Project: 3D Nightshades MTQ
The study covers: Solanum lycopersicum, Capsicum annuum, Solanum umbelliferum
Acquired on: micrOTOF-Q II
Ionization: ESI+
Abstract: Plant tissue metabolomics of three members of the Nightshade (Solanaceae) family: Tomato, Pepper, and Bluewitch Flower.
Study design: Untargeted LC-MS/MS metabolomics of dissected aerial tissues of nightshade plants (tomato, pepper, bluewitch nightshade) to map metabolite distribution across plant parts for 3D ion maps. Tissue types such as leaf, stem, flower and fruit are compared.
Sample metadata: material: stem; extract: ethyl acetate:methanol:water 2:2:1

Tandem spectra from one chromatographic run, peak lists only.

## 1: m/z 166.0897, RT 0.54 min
91.0511 | 6.9
93.0696 | 3.7
102.0452 | 2.8
103.0525 | 77.8
104.0559 | 5.5
118.0635 | 2.3
119.0701 | 3.3
120.0795 | 100.0
121.0833 | 10.6

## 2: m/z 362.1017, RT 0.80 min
114.0276 | 6.2
127.0425 | 10.1
132.0343 | 3.6
136.0733 | 2.6
146.0343 | 4.3
155.0282 | 2.9
158.9960 | 5.6
170.9991 | 3.9
177.0028 | 4.2
182.9980 | 2.9
185.0487 | 21.8
189.0175 | 2.6
191.0421 | 9.1
200.0485 | 3.3
203.0534 | 100.0
204.0538 | 6.5
221.0583 | 2.8
224.1356 | 3.0
245.0605 | 5.5
249.0281 | 4.2
261.0276 | 10.9
263.0658 | 4.1
272.0749 | 6.3
279.0420 | 8.8
284.0391 | 3.7
309.0570 | 3.6
351.0625 | 2.6

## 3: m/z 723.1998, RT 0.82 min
104.0697 | 4.8
185.0367 | 2.9
201.0142 | 3.0
203.0526 | 3.7
276.0705 | 2.0
365.1082 | 9.6
381.0798 | 100.0
382.0846 | 12.9
383.0818 | 8.4
477.9819 | 2.1
540.0035 | 4.2
622.0293 | 49.6
623.0310 | 4.1

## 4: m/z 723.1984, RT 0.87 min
87.0413 | 11.5
104.0684 | 16.0
140.0235 | 5.5
192.0104 | 5.3
203.0493 | 7.0
209.0289 | 3.4
250.1179 | 3.7
261.0265 | 9.0
290.9303 | 3.4
321.0550 | 6.4
365.1076 | 37.2
366.1003 | 4.4
381.0801 | 89.5
382.0850 | 16.7
383.0789 | 7.3
399.0710 | 5.9
475.9854 | 3.7
540.0073 | 3.2
622.0288 | 100.0
623.0316 | 11.7

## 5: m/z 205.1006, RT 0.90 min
91.0522 | 3.6
115.0548 | 14.0
116.0559 | 4.1
117.0608 | 10.4
118.0646 | 100.0
119.0694 | 4.4
130.0653 | 12.5
131.0720 | 3.3
132.0795 | 16.0
133.0850 | 4.0
142.0649 | 22.2
143.0733 | 50.2
144.0807 | 30.0
145.0772 | 4.2
146.0612 | 63.5
147.0639 | 2.5
155.0617 | 5.5
159.0904 | 6.6
160.0750 | 3.6
161.1391 | 2.5
170.0637 | 7.4

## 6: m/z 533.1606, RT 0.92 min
127.0346 | 10.6
140.0237 | 4.7
145.0356 | 3.3
170.0302 | 9.7
170.9927 | 3.4
174.0519 | 4.9
182.0351 | 16.6
188.0730 | 10.0
189.0163 | 3.5
191.0400 | 21.1
192.0434 | 5.2
200.0459 | 57.5
201.0451 | 4.3
209.0517 | 20.6
219.0211 | 10.6
222.1142 | 6.4
241.9573 | 4.6
261.0235 | 7.0
262.0461 | 4.3
272.0706 | 44.5
279.0387 | 12.6
281.0734 | 100.0
283.0355 | 4.9
293.1959 | 3.9
333.0478 | 4.1
351.1037 | 4.0
353.0768 | 3.5
362.1029 | 34.6
363.1042 | 3.8
381.0644 | 14.1
382.0613 | 5.5
383.1086 | 7.4
399.0884 | 9.5
400.0742 | 4.4
441.0931 | 11.0
531.3191 | 5.9

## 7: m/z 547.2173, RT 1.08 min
144.0821 | 6.4
146.0607 | 35.6
147.0658 | 2.6
159.0930 | 8.9
170.0645 | 2.5
188.0726 | 100.0
189.0755 | 13.2
205.0982 | 7.3

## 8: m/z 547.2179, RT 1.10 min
132.0837 | 4.0
144.0826 | 3.6
146.0607 | 27.1
159.0903 | 3.0
163.0385 | 3.1
188.0720 | 100.0
189.0745 | 13.1
205.0987 | 5.3

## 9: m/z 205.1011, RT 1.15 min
91.0515 | 5.0
115.0532 | 13.6
116.0559 | 4.7
117.0631 | 9.4
118.0649 | 100.0
119.0662 | 8.7
127.0534 | 2.3
130.0635 | 15.1
132.0808 | 14.7
133.0836 | 2.4
140.0472 | 2.0
142.0663 | 17.6
143.0722 | 34.9
144.0796 | 30.2
145.0821 | 3.5
146.0603 | 47.7
147.0625 | 2.9
155.0642 | 2.4
159.0916 | 9.1
170.0613 | 8.2
188.0692 | 3.2

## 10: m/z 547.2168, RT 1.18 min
118.0654 | 4.4
128.9879 | 2.8
132.0759 | 5.7
135.0438 | 4.5
144.0759 | 4.2
145.0819 | 3.8
146.0609 | 24.0
159.0938 | 4.4
163.0416 | 4.7
164.0408 | 4.8
170.0667 | 2.7
188.0725 | 100.0
189.0746 | 10.3
205.1023 | 6.2
206.0999 | 2.2
244.0439 | 2.9
261.0312 | 3.9
345.0573 | 2.0
377.1181 | 3.3
492.7732 | 3.2

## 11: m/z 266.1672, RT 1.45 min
93.0662 | 2.1
98.9757 | 2.1
112.1107 | 21.8
113.1176 | 6.0
123.0447 | 100.0
124.0443 | 6.6
125.0512 | 2.5
129.1382 | 2.5
130.0328 | 2.8
134.0356 | 2.1
137.0623 | 4.0
145.0282 | 9.0
147.0806 | 3.0
149.0689 | 4.5
156.0976 | 2.5
163.0421 | 2.1
165.0551 | 8.4
166.0600 | 2.1
177.0568 | 4.0
181.0404 | 2.3
222.1162 | 46.8
223.1097 | 4.0
233.1353 | 2.5
236.1330 | 2.9

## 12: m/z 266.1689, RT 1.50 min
91.0547 | 5.1
112.1078 | 26.7
117.0328 | 12.7
123.0453 | 100.0
124.0434 | 17.0
130.0834 | 7.6
137.0624 | 10.8
145.0315 | 25.1
146.0389 | 6.9
149.0617 | 4.8
153.1054 | 7.6
177.0568 | 15.0
189.1072 | 7.6
222.1153 | 79.0
223.1034 | 5.8

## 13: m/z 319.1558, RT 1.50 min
102.0912 | 7.5
111.0558 | 3.1
113.0910 | 3.8
120.0522 | 4.8
132.0436 | 6.0
145.0248 | 6.9
150.0488 | 8.0
151.0594 | 5.5
159.0023 | 6.0
163.0386 | 4.9
177.0578 | 6.2
202.1009 | 9.9
229.0752 | 4.7
230.0952 | 5.3
231.0790 | 39.8
233.1417 | 4.3
234.1364 | 4.0
246.0904 | 5.8
257.1071 | 5.1
259.1224 | 38.1
260.1138 | 6.4
277.1337 | 100.0
278.1414 | 15.5
284.1155 | 9.8
302.1299 | 19.6
303.1341 | 7.7

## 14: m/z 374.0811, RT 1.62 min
89.0350 | 7.9
117.0329 | 13.3
135.0425 | 11.6
142.9963 | 9.7
145.0298 | 20.6
163.0411 | 100.0
164.0408 | 14.2
169.0164 | 5.2
176.9824 | 5.7
200.9905 | 8.4
203.0199 | 7.8
205.0471 | 7.3
215.0499 | 6.0
219.0031 | 8.1
233.0312 | 4.3
235.0205 | 4.5
237.0072 | 14.0
249.0310 | 11.8
255.0228 | 16.4
267.0381 | 11.6
273.0308 | 30.0
299.0390 | 7.5
305.0339 | 7.6
311.0568 | 4.5
317.0562 | 4.8
325.1179 | 5.2
328.0398 | 7.6
329.0526 | 4.2
337.0577 | 7.5
341.0578 | 12.1
343.0343 | 4.3
351.0376 | 11.6
359.0751 | 9.9
361.0449 | 4.8
369.0534 | 6.9
371.1601 | 6.1

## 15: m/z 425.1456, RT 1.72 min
110.0499 | 5.6
120.0759 | 7.7
125.0616 | 4.8
131.0816 | 7.3
150.0794 | 4.7
159.1067 | 5.6
161.1276 | 9.9
173.0980 | 5.7
203.0088 | 4.5
247.0308 | 7.3
261.0694 | 13.1
270.0528 | 5.2
291.0352 | 4.7
293.0977 | 4.5
303.0535 | 27.2
326.6996 | 7.3
329.3319 | 6.8
341.0004 | 16.0
359.0030 | 12.5
377.0244 | 14.2
378.0391 | 6.6
393.1101 | 4.7
395.0337 | 16.3
396.0240 | 8.6
425.1478 | 100.0

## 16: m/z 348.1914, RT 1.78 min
107.0450 | 10.0
109.0971 | 8.4
112.1095 | 9.6
123.0442 | 94.5
129.0965 | 4.9
135.0450 | 8.8
136.0643 | 6.5
163.0420 | 7.2
165.0571 | 5.5
166.0610 | 8.0
216.0941 | 8.8
222.1143 | 100.0
223.1153 | 20.5
248.1420 | 5.3
257.1364 | 6.1
258.1543 | 20.7
285.1183 | 7.2
293.1905 | 47.6
294.1928 | 19.8
310.2222 | 5.7
314.1316 | 6.1
345.1477 | 5.9

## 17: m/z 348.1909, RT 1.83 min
112.1095 | 30.6
123.0445 | 93.9
124.0426 | 8.2
129.1379 | 11.6
150.0642 | 8.2
155.0798 | 7.0
163.0384 | 7.3
165.0552 | 17.7
167.9670 | 5.7
179.0552 | 5.0
188.1277 | 5.4
222.1152 | 100.0
223.1200 | 12.5
233.1500 | 4.6
234.1155 | 6.2
239.0757 | 4.3
243.0793 | 11.1
257.0921 | 3.9
293.1854 | 69.7
294.1959 | 11.1
310.2114 | 4.0
311.2130 | 4.0
312.1916 | 4.5
346.2678 | 6.8

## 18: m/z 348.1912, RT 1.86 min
112.1148 | 8.8
123.0443 | 74.0
129.1328 | 8.3
159.1226 | 6.4
165.0531 | 21.2
216.1188 | 7.5
222.1156 | 100.0
223.1189 | 13.9
237.1124 | 4.5
243.0863 | 5.8
259.0805 | 4.0
271.0549 | 4.3
281.1131 | 4.2
293.1860 | 76.5
294.1947 | 9.6
310.2128 | 8.0
316.1516 | 6.6
336.6720 | 6.4
342.1371 | 5.3
346.2601 | 6.1

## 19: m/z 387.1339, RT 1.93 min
91.0510 | 15.6
119.0519 | 33.0
121.0629 | 10.8
123.0460 | 21.9
135.0450 | 7.0
137.0959 | 16.0
147.0447 | 48.6
157.0470 | 5.2
159.0036 | 4.6
161.1267 | 9.1
175.0415 | 94.0
179.0696 | 21.5
192.0930 | 5.4
193.0988 | 6.9
207.0680 | 100.0
208.0724 | 10.6
222.1129 | 8.2
225.1175 | 6.3
267.0793 | 6.9
287.0294 | 5.8
293.1798 | 9.6
295.1365 | 7.2
307.1134 | 10.2
367.2927 | 6.9

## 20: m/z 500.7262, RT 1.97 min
123.0433 | 38.7
129.1407 | 4.0
130.0474 | 20.6
137.0595 | 13.3
165.0575 | 7.9
175.0795 | 4.2
179.0163 | 26.8
195.0124 | 4.4
203.0184 | 4.7
221.0253 | 4.2
222.1149 | 100.0
223.1215 | 10.6
251.1103 | 9.1
266.1642 | 5.8
279.1043 | 7.7
291.1081 | 4.1
293.1874 | 47.4
294.1630 | 5.8
311.1277 | 9.4
323.1349 | 6.1
325.1531 | 6.0
349.1677 | 3.9
367.2671 | 4.6
375.6719 | 7.3
376.1725 | 23.1
376.6756 | 7.4
377.1809 | 3.9
381.1834 | 5.4
436.2018 | 5.2
436.7049 | 9.3
455.2013 | 4.0
462.2047 | 3.9
463.2088 | 43.9
463.7050 | 27.0
464.2024 | 7.3
498.1686 | 5.7

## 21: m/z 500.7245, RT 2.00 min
123.0431 | 74.6
130.0502 | 18.4
135.0819 | 27.5
137.0588 | 65.4
161.0599 | 20.3
175.0799 | 20.0
177.0589 | 16.8
199.0816 | 27.9
222.1161 | 76.0
223.1209 | 30.7
251.1072 | 68.6
254.0878 | 23.9
260.0834 | 15.8
262.1162 | 16.0
278.0894 | 24.9
279.1051 | 68.6
280.1069 | 24.2
291.1021 | 46.0
293.1876 | 37.7
294.1524 | 41.7
311.1300 | 100.0
312.1397 | 15.3
323.1331 | 26.8
325.1468 | 18.9
343.1420 | 21.6
345.6677 | 35.4
349.1663 | 23.2
376.1765 | 90.0
377.1682 | 16.1
436.2054 | 38.1
436.6937 | 21.4
463.2072 | 72.6
463.7048 | 44.9
464.2144 | 18.8
492.2077 | 17.2
498.1668 | 15.8

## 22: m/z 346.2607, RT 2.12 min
91.0484 | 3.1
98.9720 | 3.4
112.1107 | 18.2
123.0449 | 100.0
124.0513 | 9.8
129.1402 | 5.3
135.1117 | 3.5
136.0704 | 4.3
137.0642 | 5.8
145.0266 | 5.0
147.0849 | 4.4
149.0558 | 3.6
163.0425 | 10.7
165.0531 | 15.3
202.1073 | 4.2
210.0280 | 3.9
222.1145 | 94.2
223.1161 | 16.9
224.0472 | 3.9
243.0667 | 9.4
255.2578 | 3.7
266.2671 | 4.3
267.0793 | 4.6
270.2488 | 3.6
272.1137 | 3.9
285.0721 | 4.6
293.1879 | 70.5
294.2048 | 5.8
303.0540 | 35.8
304.0432 | 3.5
310.2436 | 7.5
328.2534 | 6.8
336.1459 | 4.5
340.9913 | 7.8
342.1434 | 5.3
346.2650 | 8.9

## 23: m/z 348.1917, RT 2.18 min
112.1115 | 4.7
123.0445 | 81.9
124.0461 | 6.4
129.1376 | 3.7
137.0582 | 2.4
163.0394 | 2.0
165.0548 | 11.4
222.1154 | 100.0
223.1183 | 10.6
293.1878 | 50.6
294.1912 | 9.9
303.0526 | 4.0
310.2145 | 3.4

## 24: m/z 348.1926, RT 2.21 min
112.1117 | 11.6
123.0447 | 86.4
124.0473 | 5.7
129.1375 | 3.9
137.0611 | 4.3
163.0445 | 2.4
165.0555 | 7.6
221.1299 | 2.2
222.1160 | 100.0
223.1171 | 11.7
224.1236 | 2.9
293.1891 | 79.3
294.1937 | 17.0
303.0521 | 21.5
304.0538 | 2.1
310.2123 | 4.6
312.2484 | 2.3
340.9986 | 7.3

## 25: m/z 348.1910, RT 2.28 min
112.1123 | 4.4
123.0450 | 73.9
124.0497 | 8.0
125.0458 | 3.9
129.1391 | 9.3
135.0451 | 7.6
137.0601 | 15.3
143.0006 | 4.5
145.0313 | 9.3
160.0717 | 3.8
163.0439 | 28.6
164.0580 | 4.2
165.0472 | 7.6
198.0146 | 6.1
221.1198 | 3.9
222.1163 | 100.0
223.1204 | 11.4
224.1235 | 6.3
226.1069 | 4.4
229.0404 | 4.7
243.0641 | 8.8
258.1543 | 7.9
261.0300 | 8.2
285.0325 | 4.5
293.1903 | 63.8
294.2005 | 8.9
295.2071 | 3.9
303.0527 | 90.4
304.0566 | 23.5
310.2281 | 9.2
325.2110 | 4.4
330.2620 | 7.0
341.0016 | 33.1
342.0040 | 8.6
346.2625 | 3.8

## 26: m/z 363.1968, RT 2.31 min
112.1094 | 13.0
117.0220 | 4.8
123.0435 | 49.7
124.0500 | 5.3
137.0677 | 3.3
152.0700 | 4.8
153.0538 | 46.9
154.0618 | 4.8
159.1146 | 3.9
165.0554 | 9.4
167.0759 | 4.2
177.0505 | 3.8
178.0323 | 6.9
193.0575 | 4.6
194.0582 | 3.5
203.0481 | 5.5
221.1242 | 4.1
222.1148 | 100.0
223.1203 | 14.4
229.0942 | 4.2
252.1255 | 15.7
253.1251 | 3.6
257.1311 | 3.5
270.1505 | 8.4
292.9504 | 3.1
293.1880 | 62.9
294.1920 | 6.4
312.0874 | 3.7
314.1036 | 4.7
323.1964 | 20.3
324.2037 | 3.4
331.1589 | 3.0
340.2182 | 3.0
343.6793 | 3.2
352.1754 | 4.2
354.0907 | 3.9

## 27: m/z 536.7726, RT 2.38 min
112.0779 | 3.1
121.0997 | 2.2
127.0407 | 2.3
133.1026 | 2.8
137.0606 | 3.7
222.1146 | 2.4
289.0700 | 2.2
305.0843 | 3.7
306.0813 | 2.4
326.1022 | 2.8
337.1126 | 7.0
338.1089 | 2.6
415.3371 | 2.2
432.3493 | 2.8
456.1983 | 25.0
456.7017 | 16.5
457.2052 | 46.2
457.7102 | 19.9
458.2083 | 7.7
499.7393 | 2.8
513.2563 | 2.5
526.7587 | 100.0
527.2589 | 50.8
527.7619 | 54.4
528.2636 | 27.8
528.7685 | 12.1
529.2619 | 2.1
529.7910 | 2.3
536.7682 | 10.9

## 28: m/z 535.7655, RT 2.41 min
112.0740 | 3.5
337.1093 | 3.0
414.3353 | 5.4
456.2006 | 5.5
456.7020 | 3.4
457.2060 | 17.0
457.7105 | 7.9
526.7566 | 30.8
527.2585 | 19.8
527.7646 | 100.0
528.2661 | 46.5
528.7679 | 16.2
529.2708 | 2.9
535.7616 | 5.9

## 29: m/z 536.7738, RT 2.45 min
112.0756 | 2.8
305.0816 | 2.6
337.1077 | 4.9
414.3345 | 3.7
456.1967 | 4.3
457.2069 | 15.9
457.7086 | 7.7
458.2076 | 2.2
526.7599 | 5.0
527.2560 | 3.1
527.7652 | 100.0
528.2660 | 52.1
528.7683 | 19.0
529.2680 | 5.5
536.7715 | 2.6

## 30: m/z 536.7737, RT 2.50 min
161.1336 | 4.2
255.2147 | 3.6
355.1719 | 2.7
414.3344 | 3.8
432.3467 | 2.4
456.1990 | 5.9
456.7021 | 2.0
457.2077 | 73.2
457.7106 | 39.7
458.2117 | 12.5
458.7038 | 2.9
471.2250 | 2.6
499.2332 | 2.5
526.7575 | 9.6
527.2574 | 4.6
527.7635 | 100.0
528.2655 | 51.5
528.7651 | 16.0
529.2693 | 7.0
534.7534 | 4.3
536.7691 | 15.1

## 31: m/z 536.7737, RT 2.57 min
137.0575 | 2.7
145.0511 | 2.9
161.1354 | 5.9
255.2113 | 6.0
256.2169 | 2.6
273.2336 | 2.1
305.0861 | 2.7
307.1025 | 2.2
325.1098 | 4.5
337.1086 | 4.4
338.1172 | 2.9
414.3412 | 3.2
432.3471 | 5.3
435.2754 | 2.8
456.1981 | 5.4
457.2095 | 100.0
457.7103 | 50.4
458.2081 | 15.9
458.7216 | 2.6
471.2160 | 2.5
513.2604 | 2.5
519.2510 | 5.5
526.7583 | 5.4
527.2554 | 4.4
527.7650 | 96.0
528.2660 | 52.6
528.7711 | 17.0
529.2724 | 7.6
529.7651 | 3.3
533.7619 | 2.5
534.7603 | 4.8
535.2479 | 2.4
536.7717 | 18.9

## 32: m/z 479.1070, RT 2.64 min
177.0607 | 15.2
199.0885 | 6.5
207.0701 | 5.2
219.0288 | 5.0
231.1380 | 5.2
235.1116 | 8.1
237.0387 | 7.6
242.0425 | 6.9
257.0597 | 6.9
263.0630 | 8.6
273.0361 | 7.6
279.0511 | 4.8
289.0525 | 25.9
296.1322 | 5.0
297.2430 | 8.3
303.0565 | 12.2
308.0852 | 11.9
329.0475 | 5.5
347.6853 | 7.4
358.1696 | 17.9
358.8421 | 6.9
375.1697 | 12.1
377.0284 | 8.1
381.0710 | 5.3
384.3329 | 7.8
393.1895 | 14.0
395.0459 | 13.8
401.0209 | 5.5
406.0667 | 5.3
415.3476 | 5.5
416.3592 | 13.1
435.2003 | 100.0
436.2047 | 15.0
437.2083 | 7.2
458.3655 | 5.2
463.2181 | 5.9

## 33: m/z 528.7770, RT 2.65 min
161.1339 | 0.8
255.2142 | 0.9
416.3548 | 4.0
417.3578 | 1.2
457.2086 | 5.5
457.7116 | 3.2
458.2149 | 0.7
462.7477 | 0.6
519.7684 | 3.0
520.2639 | 3.6
520.7665 | 1.6
521.2650 | 0.6
528.7765 | 100.0

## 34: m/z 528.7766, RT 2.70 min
96.0728 | 0.6
97.0237 | 0.6
107.0850 | 0.9
121.0999 | 0.5
124.1124 | 0.8
127.0355 | 0.7
145.0502 | 0.8
161.1341 | 1.7
185.0447 | 0.6
215.1874 | 0.5
222.1156 | 0.5
351.1240 | 0.7
358.1646 | 0.8
414.3443 | 0.7
416.3541 | 3.7
417.3550 | 1.8
418.3440 | 0.6
428.3453 | 1.3
432.3459 | 0.8
433.3557 | 0.5
452.7429 | 0.6
457.2085 | 7.7
457.7101 | 6.7
458.2041 | 0.9
470.8100 | 0.5
492.2284 | 0.6
499.7288 | 0.7
519.2730 | 0.7
519.7739 | 3.1
520.2623 | 3.9
520.7646 | 2.2
525.7435 | 1.2
526.3398 | 0.8
526.6246 | 0.6
526.7510 | 0.6
528.7756 | 100.0

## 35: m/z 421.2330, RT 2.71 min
106.0300 | 4.0
124.0394 | 31.2
133.1010 | 2.7
162.1268 | 6.6
250.0676 | 4.6
255.2038 | 2.1
268.0840 | 22.1
269.0846 | 2.8
292.0030 | 2.2
310.0835 | 3.0
314.1047 | 2.2
327.1064 | 2.3
340.2033 | 100.0
340.7048 | 37.1
341.2110 | 4.4
341.7034 | 2.3
371.1541 | 2.5
394.3189 | 3.8
412.3228 | 80.7
413.3284 | 25.3
414.3343 | 2.3
415.3345 | 2.3
417.3547 | 3.2
418.3602 | 2.2

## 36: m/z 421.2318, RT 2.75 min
97.0267 | 2.2
106.0286 | 10.3
109.0276 | 5.7
124.0393 | 36.7
127.0406 | 2.9
162.1270 | 2.9
166.1221 | 2.5
208.0632 | 2.6
250.0715 | 4.5
268.0834 | 41.2
269.0794 | 6.3
293.1806 | 2.8
340.2047 | 100.0
340.7066 | 33.7
341.2119 | 46.7
341.7134 | 21.7
342.2190 | 8.1
342.7121 | 2.6
380.2876 | 2.1
394.3122 | 6.6
395.3224 | 4.4
396.3285 | 2.3
412.3231 | 93.8
413.3249 | 30.6
414.3362 | 45.8
415.3401 | 12.1
416.3347 | 4.5
418.3545 | 2.4

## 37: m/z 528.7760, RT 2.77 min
97.0256 | 1.5
115.0381 | 1.5
121.0984 | 1.2
129.1087 | 1.2
135.1165 | 1.2
145.0433 | 2.6
151.1130 | 1.2
167.0805 | 1.6
187.0819 | 1.3
255.2097 | 2.0
273.2197 | 1.3
295.1024 | 1.3
303.0418 | 1.7
311.1259 | 1.7
319.1024 | 1.3
324.1654 | 1.8
340.1302 | 1.2
351.1283 | 1.7
380.3456 | 1.2
398.3477 | 1.4
414.3409 | 2.9
416.3522 | 3.0
417.3504 | 2.9
432.3446 | 3.2
455.2032 | 2.1
456.1946 | 3.1
457.2086 | 5.7
457.7173 | 3.5
463.2586 | 1.4
519.7676 | 2.4
520.2672 | 5.5
520.7672 | 2.9
526.2510 | 1.5
526.7603 | 11.8
527.2649 | 9.7
528.7762 | 100.0

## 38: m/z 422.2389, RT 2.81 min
97.0238 | 3.8
106.0264 | 14.1
109.0273 | 4.3
124.0393 | 33.0
125.0395 | 4.9
127.0382 | 6.2
162.1296 | 6.0
208.0631 | 2.6
250.0705 | 5.1
268.0839 | 32.4
269.0860 | 5.7
340.2032 | 27.1
340.7046 | 12.7
341.2103 | 100.0
341.7139 | 53.6
342.2151 | 10.8
381.1161 | 2.3
396.3258 | 4.8
397.3266 | 2.4
412.3197 | 23.4
413.3233 | 9.6
414.3359 | 89.1
415.3396 | 25.9
416.3445 | 6.3

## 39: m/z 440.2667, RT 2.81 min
91.0520 | 28.9
93.0674 | 25.7
94.0685 | 6.7
106.0711 | 4.9
107.0873 | 7.2
134.0985 | 4.1
144.1043 | 24.6
237.0262 | 3.0
242.0766 | 4.1
246.1372 | 5.9
252.1216 | 5.5
253.0485 | 4.5
253.2145 | 3.6
254.2062 | 6.6
257.1823 | 5.4
270.1354 | 9.4
288.1460 | 23.7
306.1571 | 100.0
307.1665 | 15.8
308.1512 | 4.1
309.7915 | 4.2
355.1755 | 6.1
379.1697 | 5.6
397.1781 | 22.8
398.1895 | 5.2
414.3356 | 17.3
415.3444 | 10.7
416.3481 | 5.5
423.1544 | 8.3
424.1622 | 3.3
440.2639 | 7.4

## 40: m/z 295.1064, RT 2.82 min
85.0274 | 8.6
97.0260 | 100.0
98.0276 | 6.4
99.0400 | 7.6
109.0255 | 8.6
115.0395 | 86.3
116.0422 | 3.0
119.0583 | 3.4
127.0397 | 12.9
133.0511 | 19.1
134.0724 | 2.7
143.0422 | 3.4
145.0516 | 3.3
